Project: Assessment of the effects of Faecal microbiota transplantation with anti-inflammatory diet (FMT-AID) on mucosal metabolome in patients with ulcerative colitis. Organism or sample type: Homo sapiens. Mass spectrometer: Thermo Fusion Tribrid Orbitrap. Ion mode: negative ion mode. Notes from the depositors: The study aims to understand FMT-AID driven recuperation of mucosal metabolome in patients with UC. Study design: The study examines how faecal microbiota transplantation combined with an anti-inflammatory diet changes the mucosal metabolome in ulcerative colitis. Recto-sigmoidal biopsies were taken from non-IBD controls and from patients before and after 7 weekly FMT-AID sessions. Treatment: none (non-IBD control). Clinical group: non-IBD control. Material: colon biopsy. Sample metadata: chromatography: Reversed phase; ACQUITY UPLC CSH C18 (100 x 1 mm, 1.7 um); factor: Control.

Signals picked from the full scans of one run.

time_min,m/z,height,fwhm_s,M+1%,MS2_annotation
0.85,539.1400,8.7e5,9,20,
0.85,173.0401,6.9e5,7,-,
0.85,140.9939,5.9e5,7,-,
0.85,377.0867,5.1e5,9,-,
0.85,258.0571,4.3e5,7,-,
0.85,217.0302,4.0e5,9,-,
0.85,763.1940,4.0e5,7,-,
0.85,191.0562,3.9e5,9,-,
0.85,237.9892,3.8e5,12,-,
0.85,372.0824,3.2e5,9,-,
0.85,140.9766,3.2e5,12,-,
0.88,147.0299,3.0e6,27,5,C5H7O5-
0.88,129.0194,1.9e6,28,5,C5H5O4-
0.88,267.0728,1.5e6,14,8,
0.88,215.0331,1.2e6,9,-,
0.88,420.0228,5.5e5,9,-,
0.88,241.0125,5.5e5,12,-,
0.91,191.0200,5.1e6,28,7,C6H7O7-
0.91,289.0338,8.9e5,39,-,
0.91,333.0602,8.8e5,30,8,C9H18O11P-
0.91,142.9752,7.3e5,30,-,
0.91,419.0692,4.2e5,12,15,
0.94,259.0231,1.8e7,23,7,
0.94,226.9968,6.3e6,12,6,
0.94,132.9464,3.0e6,9,-,
0.94,201.8021,2.7e6,11,-,
0.94,308.0996,2.7e6,21,11,C11H18NO9-
0.94,209.0305,2.6e6,27,6,C6H9O8-
0.94,401.0585,8.2e5,11,12,C12H17O15-
0.94,451.0509,6.6e5,23,13,C12H20O16P-
0.94,383.0479,5.2e5,11,13,
0.97,133.0142,2.9e6,7,-,
0.97,270.9868,1.1e6,11,6,C6H8O10P-
0.97,406.0768,9.6e5,20,-,
0.97,216.9288,5.8e5,34,-,
0.97,173.0093,5.5e5,16,6,
0.97,253.0506,4.5e5,27,-,
0.97,142.9987,3.3e5,16,-,
1.00,96.9696,1.3e7,21,-,H2O4P-
1.00,175.0250,4.1e6,7,6,C6H7O6-
